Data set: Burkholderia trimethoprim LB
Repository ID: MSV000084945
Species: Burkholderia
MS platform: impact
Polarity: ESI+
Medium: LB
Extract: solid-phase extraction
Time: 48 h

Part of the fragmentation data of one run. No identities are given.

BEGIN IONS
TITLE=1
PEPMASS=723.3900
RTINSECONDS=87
723.386 100
131.081 13
86.060 13
334.208 12
247.176 12
72.081 12
465.229 11
89.108 10
200.140 9
721.407 8
END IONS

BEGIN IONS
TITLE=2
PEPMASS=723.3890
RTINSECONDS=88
723.387 100
247.176 14
86.060 13
334.208 12
131.081 11
89.108 10
465.232 10
721.406 9
200.139 9
72.081 7
END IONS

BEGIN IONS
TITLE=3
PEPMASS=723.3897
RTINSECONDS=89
723.386 100
86.060 14
200.139 12
247.177 12
334.208 11
465.229 10
721.404 10
131.082 10
89.108 8
72.081 7
END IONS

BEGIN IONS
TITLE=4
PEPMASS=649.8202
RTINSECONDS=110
649.819 100
314.171 45
217.118 29
388.177 27
388.675 10
315.173 7
235.119 7
363.176 6
70.065 6
285.101 5
END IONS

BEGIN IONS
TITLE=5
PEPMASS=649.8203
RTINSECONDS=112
649.818 100
314.170 34
217.118 30
388.177 25
388.676 11
285.101 8
70.066 7
385.245 6
315.174 6
235.118 5
END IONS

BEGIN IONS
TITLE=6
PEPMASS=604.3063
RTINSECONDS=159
215.139 100
455.213 43
70.065 11
216.142 10
456.216 7
END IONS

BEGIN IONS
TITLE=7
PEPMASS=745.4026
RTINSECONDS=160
737.402 100
738.405 40
739.409 9
334.208 7
105.102 6
247.176 6
465.232 6
263.172 5
86.060 4
END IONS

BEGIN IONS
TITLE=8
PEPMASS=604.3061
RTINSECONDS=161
215.139 100
455.214 44
70.065 12
216.142 11
456.218 10
131.082 5
86.060 4
105.103 4
END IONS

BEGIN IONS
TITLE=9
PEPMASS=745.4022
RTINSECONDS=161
737.404 100
738.405 38
739.409 9
334.209 6
465.230 6
247.178 5
350.205 5
244.166 4
END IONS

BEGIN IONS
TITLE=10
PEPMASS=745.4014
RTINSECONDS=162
737.404 100
738.408 40
739.410 10
334.209 6
247.177 5
244.166 5
105.103 4
350.204 4
481.227 4
86.060 4
END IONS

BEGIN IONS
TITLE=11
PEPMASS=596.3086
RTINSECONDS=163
215.139 100
455.214 34
70.065 13
216.142 11
465.230 9
456.216 8
334.209 6
247.176 5
86.061 4
131.082 4
END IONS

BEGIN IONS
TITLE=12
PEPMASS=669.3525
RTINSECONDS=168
669.351 100
363.179 11
500.273 10
110.072 8
266.124 7
229.155 7
278.151 6
155.093 6
70.066 6
235.119 5
END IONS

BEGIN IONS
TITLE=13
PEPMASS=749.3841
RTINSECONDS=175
737.405 100
738.407 39
739.411 9
334.209 9
244.165 6
247.177 6
465.231 6
END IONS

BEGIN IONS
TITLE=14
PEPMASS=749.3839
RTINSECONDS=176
737.404 100
738.407 40
334.210 12
247.177 11
739.409 10
465.231 10
244.166 8
END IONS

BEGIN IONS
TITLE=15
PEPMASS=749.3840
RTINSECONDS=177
737.403 100
738.406 36
739.410 9
334.208 9
244.166 6
247.177 6
465.231 5
END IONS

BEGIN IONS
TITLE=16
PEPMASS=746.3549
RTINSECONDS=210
746.359 100
244.167 94
217.135 67
259.077 23
70.066 22
226.157 16
147.114 11
245.170 11
129.103 9
218.139 9
END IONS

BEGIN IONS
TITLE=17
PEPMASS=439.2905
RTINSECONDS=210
229.156 100
439.295 84
326.210 71
70.066 69
211.145 64
86.097 26
183.150 24
98.061 17
126.056 11
230.159 11
END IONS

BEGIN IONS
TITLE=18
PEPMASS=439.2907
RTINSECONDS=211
229.157 100
439.296 84
70.066 84
326.211 69
211.146 62
86.097 32
183.151 23
98.061 20
126.056 14
230.160 10
END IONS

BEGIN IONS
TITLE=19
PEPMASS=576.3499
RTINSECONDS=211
576.355 100
223.157 75
110.072 69
183.151 68
70.066 36
211.146 34
251.153 28
178.136 22
116.072 18
229.157 14
END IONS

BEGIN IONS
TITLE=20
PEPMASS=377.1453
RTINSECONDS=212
377.150 100
243.091 56
172.089 16
198.068 10
216.084 9
70.066 8
244.093 7
200.084 6
245.151 4
244.169 4
END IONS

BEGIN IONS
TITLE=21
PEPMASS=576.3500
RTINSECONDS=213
576.357 100
223.158 75
110.073 66
183.151 62
211.147 32
251.154 29
70.066 26
178.136 24
116.072 19
326.211 18
END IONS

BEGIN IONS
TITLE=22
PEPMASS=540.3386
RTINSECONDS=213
540.346 100
70.066 62
211.147 54
183.152 42
86.098 37
329.186 24
427.261 24
330.207 21
98.061 15
126.056 15
END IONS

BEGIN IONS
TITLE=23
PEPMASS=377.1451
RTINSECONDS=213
243.091 100
172.090 37
198.069 19
216.083 14
244.094 13
70.066 12
200.085 11
244.169 6
167.084 6
159.094 5
END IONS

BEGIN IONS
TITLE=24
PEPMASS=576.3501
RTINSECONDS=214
576.358 100
223.158 80
110.073 63
183.152 58
211.147 31
178.136 27
251.153 26
70.067 25
116.072 20
326.212 15
END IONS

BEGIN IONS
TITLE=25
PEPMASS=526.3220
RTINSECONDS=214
526.330 100
70.066 64
183.152 53
211.147 51
86.098 35
413.245 26
316.191 26
126.057 17
201.126 17
411.260 17
END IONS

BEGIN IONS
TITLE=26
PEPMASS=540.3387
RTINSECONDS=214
540.346 100
70.066 70
211.147 56
183.152 51
329.186 49
86.098 43
427.261 27
330.207 24
126.057 16
215.142 16
END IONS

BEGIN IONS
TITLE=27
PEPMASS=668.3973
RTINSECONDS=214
668.406 100
70.066 30
211.147 28
183.152 25
248.128 20
86.098 17
555.322 16
229.158 16
308.202 15
212.106 15
END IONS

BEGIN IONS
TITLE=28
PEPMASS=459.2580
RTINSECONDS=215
70.066 100
263.143 75
197.131 55
360.198 38
120.083 32
169.136 26
229.159 18
98.062 17
72.082 14
126.057 11
END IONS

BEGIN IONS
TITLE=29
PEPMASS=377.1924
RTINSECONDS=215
243.091 100
70.067 36
159.094 30
377.198 30
167.084 26
244.169 23
245.153 23
172.090 22
244.095 17
368.194 17
END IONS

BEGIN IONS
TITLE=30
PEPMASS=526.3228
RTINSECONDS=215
70.067 100
211.148 75
183.152 69
86.098 46
316.191 39
413.246 38
126.057 26
98.062 25
195.115 12
212.150 11
END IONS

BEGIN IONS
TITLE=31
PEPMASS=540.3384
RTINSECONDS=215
329.187 100
70.066 96
211.148 74
183.152 72
86.098 57
427.263 37
330.207 34
126.057 20
215.143 18
212.106 17
END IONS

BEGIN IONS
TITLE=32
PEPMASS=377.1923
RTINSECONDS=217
244.170 100
167.085 98
70.067 84
245.153 80
243.090 42
233.100 42
185.095 41
159.095 36
147.116 36
168.088 32
END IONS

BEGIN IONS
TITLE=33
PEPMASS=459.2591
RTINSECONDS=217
70.067 100
263.144 81
197.132 68
360.198 61
229.159 36
169.137 29
98.062 19
120.083 14
126.057 13
72.082 13
END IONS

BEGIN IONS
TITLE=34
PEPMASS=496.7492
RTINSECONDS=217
244.170 100
245.133 88
374.695 59
167.084 54
365.690 35
185.095 31
233.100 30
70.067 29
375.196 24
217.137 24
END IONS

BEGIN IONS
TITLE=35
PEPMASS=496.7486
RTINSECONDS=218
244.170 100
245.133 92
374.696 59
167.085 53
365.691 35
233.100 32
185.096 31
70.067 28
375.198 27
217.138 25
END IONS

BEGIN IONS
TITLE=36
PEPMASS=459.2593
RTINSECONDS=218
70.067 100
263.144 79
197.132 64
229.159 63
360.199 53
169.137 26
98.062 15
126.058 14
72.083 11
264.147 11
END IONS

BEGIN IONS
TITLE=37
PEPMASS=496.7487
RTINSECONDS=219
244.171 100
245.134 91
374.697 56
167.085 53
70.067 31
233.100 30
185.096 30
365.691 29
217.138 24
375.199 22
END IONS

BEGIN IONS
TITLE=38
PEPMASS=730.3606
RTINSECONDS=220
244.171 100
70.067 46
217.138 38
147.116 18
129.105 17
226.160 17
340.140 14
245.174 13
84.083 6
245.134 6
END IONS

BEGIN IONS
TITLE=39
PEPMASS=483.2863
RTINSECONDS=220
215.144 100
70.067 42
86.099 17
216.147 14
211.149 12
183.153 11
272.168 11
155.085 10
474.793 8
474.291 8
END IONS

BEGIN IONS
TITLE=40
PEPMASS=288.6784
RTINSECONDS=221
110.074 100
116.073 63
70.067 28
251.156 25
223.161 24
178.138 21
86.099 14
111.076 6
95.063 5
131.085 4
END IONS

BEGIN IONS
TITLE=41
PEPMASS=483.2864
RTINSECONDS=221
215.144 100
70.067 33
86.099 15
211.149 13
183.153 11
216.147 10
127.090 9
272.167 8
155.086 8
474.292 8
END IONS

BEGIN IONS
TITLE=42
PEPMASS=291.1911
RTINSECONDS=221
116.073 100
110.074 83
131.085 57
70.067 53
86.062 34
114.058 24
273.187 24
111.077 22
149.095 19
223.160 18
END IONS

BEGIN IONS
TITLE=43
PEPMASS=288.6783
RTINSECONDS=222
110.074 100
116.074 62
70.067 30
251.156 27
223.161 25
178.138 19
86.099 13
111.077 6
131.085 4
95.063 4
END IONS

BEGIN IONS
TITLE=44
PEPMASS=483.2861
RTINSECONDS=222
215.145 100
70.067 40
86.099 17
211.149 16
183.154 11
216.148 10
155.086 8
474.293 7
316.197 7
245.135 6
END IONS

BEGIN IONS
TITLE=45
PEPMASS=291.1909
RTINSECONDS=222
116.074 100
110.074 91
131.085 72
70.067 53
86.063 38
114.058 37
273.188 27
111.077 26
149.096 24
223.161 16
END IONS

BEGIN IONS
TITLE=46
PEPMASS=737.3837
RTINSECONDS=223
275.194 100
159.096 82
735.408 46
362.228 43
184.149 42
72.083 35
89.110 34
86.063 31
230.171 29
493.254 27
END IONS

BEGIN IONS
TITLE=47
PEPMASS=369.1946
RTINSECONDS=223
159.096 100
360.200 58
131.085 50
312.170 44
86.063 43
72.083 28
360.701 24
114.058 22
70.067 21
130.069 21
END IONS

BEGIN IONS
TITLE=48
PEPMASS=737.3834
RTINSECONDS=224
275.194 100
159.096 84
362.229 44
735.408 40
72.083 39
184.149 35
89.110 32
493.256 30
86.063 28
131.085 26
END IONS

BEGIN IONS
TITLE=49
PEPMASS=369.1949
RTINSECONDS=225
159.097 100
360.201 49
131.086 49
86.063 46
312.170 37
72.083 25
70.068 22
130.069 20
360.702 20
114.059 19
END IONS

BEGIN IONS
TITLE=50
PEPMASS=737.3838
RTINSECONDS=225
735.411 100
275.195 90
159.096 80
184.150 67
89.110 48
72.083 46
362.230 41
86.063 34
131.086 32
230.171 30
END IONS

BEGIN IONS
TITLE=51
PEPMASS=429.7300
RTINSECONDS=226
167.087 100
129.106 85
70.067 80
308.704 42
84.084 40
226.162 38
217.140 29
372.272 26
120.084 20
275.216 19
END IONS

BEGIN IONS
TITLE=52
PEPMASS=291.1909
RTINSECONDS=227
131.086 100
116.075 77
114.059 52
86.063 51
273.190 41
70.068 39
149.097 36
110.075 13
255.178 11
97.105 10
END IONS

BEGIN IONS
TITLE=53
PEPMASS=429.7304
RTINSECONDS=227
167.087 100
129.106 99
70.068 83
308.704 44
84.084 43
226.162 38
217.141 34
372.272 26
275.218 19
147.117 18
END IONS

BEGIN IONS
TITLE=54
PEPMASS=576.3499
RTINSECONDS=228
223.163 100
110.075 93
183.155 78
251.159 43
211.151 41
70.068 32
178.140 32
326.219 23
116.075 22
229.162 22
END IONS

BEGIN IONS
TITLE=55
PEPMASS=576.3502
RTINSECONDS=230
223.163 100
110.075 85
183.156 74
251.160 40
211.152 36
70.068 31
178.140 30
116.075 22
326.219 20
229.164 19
END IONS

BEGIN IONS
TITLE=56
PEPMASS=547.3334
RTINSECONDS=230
70.068 100
211.152 48
183.156 43
86.100 39
169.140 31
147.118 24
490.809 24
343.247 17
426.236 17
245.138 16
END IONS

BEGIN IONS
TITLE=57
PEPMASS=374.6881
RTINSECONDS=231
167.088 100
244.175 100
70.068 76
233.105 49
185.099 42
147.118 32
217.142 27
245.158 25
84.084 23
130.091 19
END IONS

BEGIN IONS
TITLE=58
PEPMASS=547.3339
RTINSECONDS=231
70.068 100
211.152 43
183.157 41
86.100 30
169.140 23
229.163 21
343.247 18
147.118 18
98.064 17
245.138 17
END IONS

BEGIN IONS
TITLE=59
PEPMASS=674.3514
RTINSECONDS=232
70.068 100
217.142 82
120.086 82
226.128 63
245.139 41
527.306 39
430.248 32
126.060 17
198.131 17
323.185 17
END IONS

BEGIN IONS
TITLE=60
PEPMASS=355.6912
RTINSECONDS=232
346.700 100
104.057 89
131.087 85
97.105 79
86.064 74
268.142 72
72.084 63
125.101 60
70.068 46
347.203 41
END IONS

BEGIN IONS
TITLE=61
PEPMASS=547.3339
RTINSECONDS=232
70.068 100
211.153 46
183.157 46
86.100 36
169.140 26
229.165 23
343.248 21
426.239 18
126.060 17
147.119 17
END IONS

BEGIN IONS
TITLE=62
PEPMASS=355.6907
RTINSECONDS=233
346.701 100
104.057 85
131.087 84
86.064 71
97.105 65
268.142 61
125.101 55
72.084 45
347.202 43
114.060 40
END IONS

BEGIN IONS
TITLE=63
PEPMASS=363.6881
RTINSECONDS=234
70.068 100
354.698 91
131.087 75
86.064 68
97.106 68
104.057 64
88.080 54
125.101 52
276.140 47
114.060 42
END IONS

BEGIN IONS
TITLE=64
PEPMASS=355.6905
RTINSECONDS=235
104.058 100
346.700 98
131.087 86
86.064 79
268.142 76
97.105 70
72.084 66
125.101 57
70.068 48
347.202 48
END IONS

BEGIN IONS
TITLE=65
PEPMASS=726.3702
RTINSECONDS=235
244.177 100
284.137 75
105.107 65
70.068 65
236.154 56
88.080 45
104.058 41
217.143 40
86.064 37
491.257 37
END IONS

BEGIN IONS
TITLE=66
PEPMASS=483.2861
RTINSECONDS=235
215.149 100
70.069 44
211.154 15
183.157 12
86.100 12
216.152 11
245.139 10
474.302 9
316.200 7
169.142 7
END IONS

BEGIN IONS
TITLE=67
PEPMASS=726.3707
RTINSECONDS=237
244.177 100
284.137 93
70.069 66
217.144 43
155.089 29
514.312 27
147.120 26
186.132 21
129.108 21
369.230 19
END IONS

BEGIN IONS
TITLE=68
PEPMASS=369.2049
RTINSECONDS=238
131.088 100
86.065 94
70.069 59
306.168 57
127.118 50
114.061 48
88.080 40
113.077 38
105.108 32
257.199 18
END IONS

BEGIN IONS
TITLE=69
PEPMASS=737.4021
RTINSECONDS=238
86.064 100
131.088 97
105.108 79
184.153 78
735.422 59
247.188 50
113.076 50
243.073 50
263.184 49
88.080 44
END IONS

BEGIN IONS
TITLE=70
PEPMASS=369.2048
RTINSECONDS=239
86.065 100
131.088 91
306.169 60
70.069 57
127.118 52
88.080 50
114.061 48
113.077 41
105.108 31
297.163 22
END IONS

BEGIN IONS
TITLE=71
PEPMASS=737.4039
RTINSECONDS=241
105.108 100
131.088 90
86.065 87
263.186 65
257.200 52
481.252 49
88.081 48
350.223 48
184.154 44
113.077 41
END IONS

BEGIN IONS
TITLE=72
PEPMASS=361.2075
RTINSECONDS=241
131.089 100
86.065 95
298.172 69
127.118 64
114.061 52
72.085 49
113.077 41
70.069 35
289.167 22
89.112 21
END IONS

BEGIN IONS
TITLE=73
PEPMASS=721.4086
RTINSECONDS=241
184.154 100
247.190 95
334.226 94
131.088 90
86.065 89
465.256 65
89.112 59
72.085 53
257.199 40
167.127 36
END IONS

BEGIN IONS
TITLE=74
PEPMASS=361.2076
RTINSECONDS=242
86.065 100
131.089 99
298.173 68
127.119 59
72.085 50
114.062 50
113.077 42
70.069 30
89.113 22
191.077 20
END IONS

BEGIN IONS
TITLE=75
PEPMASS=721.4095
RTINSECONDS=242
247.190 100
334.227 97
131.089 96
86.065 88
465.257 82
184.155 74
89.112 61
72.085 55
113.077 38
114.061 34
END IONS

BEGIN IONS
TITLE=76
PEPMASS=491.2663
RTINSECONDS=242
245.142 100
369.226 53
246.145 23
369.727 18
70.069 12
131.089 11
120.087 9
86.065 6
481.253 6
105.108 6
END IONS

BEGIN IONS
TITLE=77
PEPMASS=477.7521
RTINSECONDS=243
355.711 100
245.142 86
356.212 42
438.227 25
104.059 16
70.069 16
220.161 16
131.089 15
97.107 13
246.146 12
END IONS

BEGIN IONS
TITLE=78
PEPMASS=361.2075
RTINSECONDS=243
86.065 100
131.089 90
298.173 69
127.119 63
114.062 49
72.085 44
113.077 41
70.069 29
289.167 21
89.113 21
END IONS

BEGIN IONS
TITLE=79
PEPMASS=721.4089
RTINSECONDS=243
247.191 100
334.227 93
131.089 87
465.258 83
86.065 83
89.113 64
72.085 57
184.155 52
257.201 41
113.078 36
END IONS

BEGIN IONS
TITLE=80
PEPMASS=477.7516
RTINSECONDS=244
355.711 100
245.142 79
356.213 35
438.226 23
70.070 19
131.089 18
97.107 17
220.160 14
104.059 12
86.065 12
END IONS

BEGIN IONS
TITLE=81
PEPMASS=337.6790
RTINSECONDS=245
116.078 100
136.070 75
70.069 64
204.137 48
120.088 42
110.078 30
148.070 29
239.128 27
86.102 22
205.133 17
END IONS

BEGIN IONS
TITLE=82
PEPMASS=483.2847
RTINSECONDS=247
361.231 100
215.152 72
245.144 49
361.733 37
70.070 32
131.090 20
465.261 18
86.066 12
127.120 11
211.158 11
END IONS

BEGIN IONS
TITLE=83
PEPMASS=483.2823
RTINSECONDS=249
361.232 100
245.144 46
215.153 43
361.734 35
70.070 19
465.261 17
131.090 17
86.066 11
127.120 10
362.235 9
END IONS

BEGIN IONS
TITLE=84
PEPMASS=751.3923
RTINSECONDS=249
200.153 100
244.145 68
182.141 47
100.082 42
105.109 36
70.070 29
88.082 29
159.088 29
263.188 20
229.169 20
END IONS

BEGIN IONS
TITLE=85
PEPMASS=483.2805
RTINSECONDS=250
361.233 100
245.145 43
361.734 37
215.154 33
465.263 18
70.070 16
131.090 16
86.066 10
127.121 9
362.236 8
END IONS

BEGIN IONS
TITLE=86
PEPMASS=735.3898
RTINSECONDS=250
184.157 100
167.129 28
159.087 26
131.090 18
70.071 13
732.414 12
733.416 11
86.066 11
185.160 10
72.086 10
END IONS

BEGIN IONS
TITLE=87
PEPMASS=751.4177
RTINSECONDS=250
244.146 100
200.153 83
100.083 75
105.110 70
70.070 45
182.141 40
229.171 35
88.082 35
159.087 34
263.190 34
END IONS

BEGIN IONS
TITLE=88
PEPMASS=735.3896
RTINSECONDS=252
184.157 100
159.087 26
167.130 23
70.070 18
131.090 17
732.414 15
733.417 13
244.182 12
72.086 11
185.160 10
END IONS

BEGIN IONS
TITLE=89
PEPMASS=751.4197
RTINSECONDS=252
244.146 100
100.083 65
105.110 50
212.117 38
70.070 35
229.171 32
263.190 32
88.082 27
200.154 27
350.228 23
END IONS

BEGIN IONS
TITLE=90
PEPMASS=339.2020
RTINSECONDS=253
116.077 100
70.069 48
239.127 38
110.077 32
120.087 20
86.101 20
167.101 11
166.070 9
211.135 9
72.085 9
END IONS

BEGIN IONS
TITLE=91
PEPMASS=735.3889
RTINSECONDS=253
184.154 100
167.127 27
159.085 23
131.088 11
70.069 10
72.085 10
185.157 9
732.401 8
733.400 8
89.112 8
END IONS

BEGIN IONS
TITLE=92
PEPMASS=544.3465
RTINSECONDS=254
244.142 100
70.069 35
147.084 28
211.155 20
183.158 17
245.145 16
86.101 13
226.167 10
424.246 8
130.057 8
END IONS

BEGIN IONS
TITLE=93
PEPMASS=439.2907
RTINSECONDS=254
229.159 100
70.067 72
326.214 72
211.148 62
183.153 24
86.098 24
98.062 18
126.057 12
327.217 12
230.163 10
END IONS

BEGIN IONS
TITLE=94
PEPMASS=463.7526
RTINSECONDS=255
245.118 100
70.067 46
120.083 16
217.138 15
197.133 14
246.122 11
86.098 10
169.136 9
84.046 9
342.189 7
END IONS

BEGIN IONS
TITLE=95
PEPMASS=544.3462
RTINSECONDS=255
244.134 100
70.067 34
147.079 30
211.148 21
245.137 16
183.153 16
86.098 15
226.160 11
227.107 9
323.214 7
END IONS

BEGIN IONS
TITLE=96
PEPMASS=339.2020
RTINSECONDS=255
116.073 100
70.067 63
110.074 35
120.084 35
239.119 33
86.098 22
72.083 19
118.089 14
205.123 13
166.064 13
END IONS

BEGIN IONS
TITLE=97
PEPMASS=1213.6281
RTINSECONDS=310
428.215 100
1213.631 94
429.218 20
786.424 13
575.284 7
787.428 5
639.355 4
395.231 4
END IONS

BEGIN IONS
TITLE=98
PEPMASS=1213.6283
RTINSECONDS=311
428.215 100
1213.630 93
429.218 21
786.424 15
575.285 7
787.425 5
639.354 5
395.229 5
END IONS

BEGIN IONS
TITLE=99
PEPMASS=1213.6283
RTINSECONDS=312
428.215 100
1213.629 96
429.218 19
786.423 13
575.283 6
395.230 6
787.426 6
639.355 5
END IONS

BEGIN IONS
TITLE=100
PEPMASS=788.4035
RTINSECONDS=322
788.405 100
428.215 49
331.162 16
429.218 12
266.125 12
323.171 9
70.066 7
226.120 6
245.129 6
120.080 6
END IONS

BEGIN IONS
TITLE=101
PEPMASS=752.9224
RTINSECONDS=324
215.139 100
360.192 65
752.921 55
653.362 42
296.198 26
70.065 22
340.161 21
226.119 19
654.364 18
751.376 15
END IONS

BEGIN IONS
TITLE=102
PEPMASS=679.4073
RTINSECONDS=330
213.123 100
214.127 11
70.065 7
679.406 5
116.071 4
END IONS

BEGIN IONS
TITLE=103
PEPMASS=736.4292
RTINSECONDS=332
213.123 100
70.065 12
214.127 12
736.427 8
212.104 4
312.191 4
END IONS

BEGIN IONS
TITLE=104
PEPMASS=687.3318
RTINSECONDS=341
229.154 100
687.333 42
440.250 28
70.065 23
217.082 20
212.103 16
288.119 12
230.158 11
534.220 9
167.081 8
END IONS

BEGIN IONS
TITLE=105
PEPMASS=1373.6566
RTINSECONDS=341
1373.658 100
440.251 13
934.416 10
935.417 5
441.253 3
553.333 2
1145.511 2
936.421 1
229.155 1
916.405 1
END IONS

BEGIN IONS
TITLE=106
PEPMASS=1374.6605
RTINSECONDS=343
1374.661 100
440.250 19
934.413 15
935.417 6
441.253 4
553.335 3
1145.513 2
936.420 2
229.156 2
916.401 2
END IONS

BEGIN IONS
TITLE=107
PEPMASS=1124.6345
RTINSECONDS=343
1124.634 100
926.498 38
341.182 29
583.326 28
927.501 18
342.182 14
781.461 13
344.182 12
455.264 10
584.327 8
END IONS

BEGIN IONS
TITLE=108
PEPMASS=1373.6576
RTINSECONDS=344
1373.658 100
440.250 12
934.414 10
935.418 4
441.253 2
553.335 2
1145.507 1
936.417 1
916.406 1
229.154 1
END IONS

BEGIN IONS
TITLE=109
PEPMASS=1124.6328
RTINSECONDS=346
1124.635 100
926.498 35
583.325 28
927.500 17
341.182 14
781.460 14
342.181 11
455.267 10
344.182 10
584.328 9
END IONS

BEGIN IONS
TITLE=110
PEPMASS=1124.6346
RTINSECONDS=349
1124.633 100
926.497 35
583.325 27
927.500 17
781.460 12
455.264 11
342.181 11
344.182 11
341.182 11
584.327 10
END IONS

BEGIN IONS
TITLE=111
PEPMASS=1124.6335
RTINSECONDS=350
1124.635 100
926.498 37
583.325 28
927.501 17
781.461 13
344.182 11
342.182 11
455.266 10
341.182 9
584.328 9
END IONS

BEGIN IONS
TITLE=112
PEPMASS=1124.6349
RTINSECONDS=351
1124.635 100
926.497 37
583.325 28
927.500 18
781.461 14
344.182 11
455.266 10
342.182 10
584.328 9
341.182 7
END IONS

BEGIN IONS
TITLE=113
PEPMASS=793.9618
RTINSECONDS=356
215.139 100
793.959 60
70.065 18
244.129 17
735.440 14
213.123 13
792.416 13
216.142 12
316.186 11
230.113 11
END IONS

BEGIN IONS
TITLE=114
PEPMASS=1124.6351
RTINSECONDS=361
1124.639 100
926.500 43
583.325 43
927.503 22
781.463 21
584.329 13
455.266 12
344.182 10
342.182 9
782.467 9
END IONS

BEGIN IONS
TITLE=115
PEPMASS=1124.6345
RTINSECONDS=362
1124.638 100
926.502 46
583.326 44
927.504 23
781.464 23
584.329 15
455.266 13
344.183 11
782.467 10
342.182 9
END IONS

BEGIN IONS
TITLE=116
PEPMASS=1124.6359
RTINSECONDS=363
1124.638 100
583.325 40
926.500 39
927.503 19
781.463 19
584.329 13
455.266 11
344.183 11
342.181 8
782.467 8
END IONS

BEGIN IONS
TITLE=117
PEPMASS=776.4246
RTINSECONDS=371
245.114 100
776.426 43
725.420 33
230.114 15
246.118 12
70.066 11
726.424 11
331.163 11
583.327 11
244.129 10
END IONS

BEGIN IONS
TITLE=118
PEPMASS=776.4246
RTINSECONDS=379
245.114 100
725.421 30
776.426 25
230.114 14
583.326 12
246.117 12
296.198 11
726.423 11
331.162 10
70.066 9
END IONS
